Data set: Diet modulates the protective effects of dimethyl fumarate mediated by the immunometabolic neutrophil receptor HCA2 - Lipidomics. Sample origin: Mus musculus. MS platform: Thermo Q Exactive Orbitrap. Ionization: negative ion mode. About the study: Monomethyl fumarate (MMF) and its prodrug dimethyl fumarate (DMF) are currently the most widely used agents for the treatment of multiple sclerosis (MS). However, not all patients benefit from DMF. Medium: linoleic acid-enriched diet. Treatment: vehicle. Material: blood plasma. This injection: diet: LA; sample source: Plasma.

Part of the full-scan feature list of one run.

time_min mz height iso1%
8.04 1615.073 5.7e5 94
8.04 708.519 4.8e5 38
8.04 1683.055 3.7e5 83
8.04 1087.497 3.6e5 63
8.04 361.163 3.4e5 -
8.04 1719.079 3.4e5 -
8.04 1752.051 2.5e5 -
8.04 908.564 2.0e5 -
8.04 1155.484 1.6e5 -
8.04 1040.480 1.5e5 -
8.04 1880.067 1.5e5 140
8.04 1589.062 1.5e5 -
8.04 2533.597 1.2e5 -
8.04 938.575 1.1e5 -
8.04 976.550 1.1e5 -
8.04 880.533 1.0e5 -
8.04 1125.559 1.0e5 -
8.04 1044.538 9.9e4 -
8.04 2652.586 9.5e4 -
8.04 1887.019 8.7e4 -
8.04 2634.577 8.6e4 -
8.04 2768.557 6.6e4 -
8.08 730.549 1.0e6 -
8.08 969.494 6.3e5 -
8.08 762.505 5.7e5 -
8.08 719.488 4.3e5 44
8.08 1098.511 4.3e5 55
8.08 968.564 3.1e5 60
8.08 1166.499 2.3e5 -
8.08 1038.484 2.2e5 -
8.08 1819.033 1.8e5 78
8.08 648.498 1.5e5 -
8.08 1036.551 1.3e5 -
8.08 1006.563 1.1e5 -
8.15 734.532 1.3e5 -
8.15 778.540 1.3e5 -
8.20 1474.842 3.4e5 91
8.20 1080.537 1.3e5 65
8.20 906.549 1.0e5 -
8.26 728.525 8.5e5 43
